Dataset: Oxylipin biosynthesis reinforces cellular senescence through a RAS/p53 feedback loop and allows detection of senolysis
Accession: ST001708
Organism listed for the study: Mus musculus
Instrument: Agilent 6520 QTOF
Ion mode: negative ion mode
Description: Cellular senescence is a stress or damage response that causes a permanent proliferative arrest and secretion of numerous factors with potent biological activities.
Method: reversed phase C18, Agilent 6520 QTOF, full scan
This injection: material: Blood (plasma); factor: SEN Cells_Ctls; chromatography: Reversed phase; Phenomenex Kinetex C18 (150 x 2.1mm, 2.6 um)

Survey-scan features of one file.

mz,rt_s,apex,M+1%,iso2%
1035.992,1465,8.6e3,-,-
840.575,1467,1.6e4,-,-
717.527,1469,6.1e3,-,-
793.567,1469,2.8e3,-,-
269.248,1470,2.3e4,-,-
719.542,1472,5.6e3,-,-
841.578,1473,8.9e3,36,-
793.576,1473,8.4e3,-,-
716.523,1477,1.3e4,-,-
718.538,1481,1.3e4,-,-
790.558,1483,1.6e4,-,-
199.168,1483,2.4e3,-,-
127.072,1485,2.7e3,-,-
792.571,1487,1.7e4,-,-
327.234,1488,2.4e3,-,-
213.147,1489,2.5e3,-,-
865.501,1492,2.5e4,58,15
333.279,1492,3.1e3,-,-
791.560,1493,8.1e3,-,-
792.560,1494,7.3e3,-,-
493.424,1496,5.0e3,42,-
295.262,1496,3.0e3,-,-
733.550,1498,1.2e4,45,20
417.322,1498,1.1e4,-,-
659.513,1500,1.2e4,37,-
141.050,1508,2.9e3,-,-
793.566,1509,4.0e3,-,-
431.338,1510,3.5e3,-,-
967.161,1511,2.6e3,-,-
384.934,1516,2.4e3,-,-
867.591,1517,4.8e3,-,-
842.535,1519,2.5e3,-,-
389.307,1522,6.9e3,-,-
841.531,1522,4.3e3,-,-
749.528,1522,2.7e3,-,-
120.039,1523,2.6e3,-,-
423.374,1525,3.5e3,-,-
153.092,1526,2.6e3,-,-
490.328,1527,2.5e3,-,-
401.326,1528,7.6e3,-,-
503.349,1528,2.5e3,-,-
115.076,1529,5.1e3,-,-
507.437,1529,4.1e3,32,-
199.167,1531,2.7e3,-,-
423.379,1535,4.2e3,34,-
139.076,1536,3.5e3,-,-
844.600,1540,4.1e3,-,-
213.148,1540,3.5e3,-,-
746.577,1542,4.5e3,-,-
868.611,1543,3.9e3,-,-
841.525,1543,3.0e3,-,-
495.434,1545,3.4e3,33,-
719.544,1545,3.0e3,-,-
817.557,1546,3.7e3,-,-
1035.993,1547,8.4e3,-,-
759.564,1547,6.0e3,-,-
685.527,1548,5.4e3,-,-
722.513,1549,1.2e4,-,-
868.603,1549,4.8e3,70,-
303.233,1551,4.4e3,-,-
85.030,1551,3.2e3,-,-
365.267,1552,1.1e4,-,-
723.519,1552,6.8e3,-,-
293.176,1552,2.4e3,-,-
487.398,1555,5.9e3,-,-
419.238,1555,2.9e3,-,-
145.052,1556,2.4e3,-,-
283.264,1558,8.4e5,19,2
1042.839,1558,8.6e3,-,-
127.040,1559,6.0e3,-,-
717.529,1560,2.9e3,-,-
110.986,1560,2.6e3,-,-
1043.842,1561,6.1e3,-,-
589.516,1561,5.9e3,-,-
325.250,1562,3.6e3,-,-
99.045,1563,3.9e3,-,-
169.087,1563,3.0e3,-,-
493.417,1564,2.6e3,39,-
590.519,1564,2.5e3,-,-
199.165,1564,2.4e3,-,-
87.045,1565,6.7e3,-,-
127.073,1565,3.0e3,-,-
97.065,1566,3.1e3,-,-
139.109,1566,2.4e3,-,-
981.168,1567,3.7e3,-,-
366.272,1567,2.6e3,-,-
155.071,1569,2.5e3,-,-
736.531,1570,2.5e3,-,-
509.446,1571,3.0e3,48,-
281.242,1571,2.6e3,-,-
75.009,1572,3.3e3,-,-
509.438,1573,3.8e3,-,-
459.328,1574,3.7e3,36,-
101.061,1575,6.7e3,-,-
867.524,1577,7.3e3,55,-
728.592,1578,5.0e3,-,-
115.040,1578,3.1e3,-,-
309.279,1580,6.6e3,-,-
490.327,1581,3.2e3,-,-
141.090,1584,3.6e3,-,-
795.572,1585,2.8e3,-,-
818.591,1586,4.2e4,50,-
745.574,1588,1.5e4,-,-
360.155,1588,2.5e3,-,-
820.596,1589,6.9e3,-,-
141.049,1591,2.9e3,-,-
867.562,1592,2.8e3,-,-
872.564,1592,2.5e3,-,-
358.311,1596,2.5e3,-,-
744.570,1597,3.3e4,-,-
727.590,1597,7.8e3,-,-
427.217,1597,4.7e3,-,-
205.159,1597,2.9e3,-,-
97.030,1597,2.6e3,-,-
443.248,1598,1.2e4,39,28
748.529,1598,1.2e4,-,-
679.317,1598,9.5e3,46,-
816.575,1598,7.6e3,54,-
655.423,1598,5.8e3,-,-
431.140,1598,5.4e3,-,-
746.611,1599,5.0e3,-,-
359.154,1600,7.2e3,-,-
995.191,1601,3.4e3,-,-
199.167,1601,2.7e3,-,-
1033.988,1604,2.0e5,23,-
883.538,1605,3.5e3,-,-
111.045,1606,3.2e3,-,-
749.533,1607,6.5e3,-,-
563.346,1607,3.5e3,-,-
297.270,1607,2.4e3,-,-
303.233,1609,3.7e3,-,-
824.447,1610,3.0e3,-,-
1035.992,1613,9.2e3,-,-
900.594,1613,2.6e3,-,-
746.597,1615,5.1e3,-,-
751.541,1616,2.9e3,-,-
794.569,1618,5.1e3,-,-
446.357,1619,5.6e3,-,-
723.517,1619,2.7e3,-,-
139.078,1621,2.8e3,-,-
445.353,1622,1.9e4,-,-
869.591,1622,3.3e3,-,-
153.092,1623,2.8e3,-,-
141.051,1624,3.1e3,-,-
793.543,1625,2.8e3,-,-
907.552,1628,2.6e3,-,-
723.534,1628,2.5e3,-,-
683.298,1634,3.0e3,-,-
409.312,1637,1.6e4,35,-
746.609,1639,5.5e3,-,-
673.528,1639,2.6e3,-,-
729.592,1642,3.7e3,-,-
819.543,1643,2.1e4,-,-
747.590,1643,3.6e3,-,-
869.601,1643,3.4e3,-,-
775.616,1643,2.4e3,-,-
819.526,1645,2.0e4,56,22
127.072,1645,3.0e3,-,-
767.386,1646,3.0e3,-,-
489.325,1647,1.1e4,45,-
297.275,1647,5.0e3,-,-
728.594,1648,7.3e3,-,-
494.265,1648,2.7e3,-,-
1009.207,1649,4.2e3,-,-
1033.988,1652,2.3e5,21,-
878.506,1652,3.5e3,-,-
199.168,1655,2.8e3,-,-
935.581,1655,2.5e3,-,-
766.377,1658,6.4e3,-,-
774.628,1658,5.4e3,-,-
165.041,1658,3.0e3,-,-
91.022,1660,4.4e3,-,-
682.283,1661,8.7e3,-,-
186.103,1661,4.4e3,-,-
693.330,1661,3.9e3,-,-
907.546,1661,3.0e3,-,-
99.081,1662,5.1e3,-,-
491.358,1664,2.6e3,-,-
692.324,1667,1.1e4,-,-
747.611,1667,3.2e3,-,-
767.392,1667,2.5e3,-,-
749.539,1670,2.7e3,-,-
846.612,1673,3.0e3,-,-
795.554,1678,2.8e3,-,-
223.028,1680,5.3e3,-,-
885.549,1684,6.7e3,58,-
465.430,1686,4.9e3,36,-
915.598,1687,2.1e4,63,26
153.091,1687,2.4e3,-,-
760.518,1689,3.1e3,-,-
724.295,1689,2.6e3,-,-
700.544,1691,6.3e3,-,-
199.168,1695,2.7e3,-,-
791.573,1695,2.7e3,-,-
522.487,1697,2.9e3,-,-
846.625,1698,4.5e3,-,-
821.584,1698,2.6e3,-,-
766.539,1699,1.0e4,-,-
845.614,1701,1.3e4,-,-
636.265,1701,5.2e3,-,-
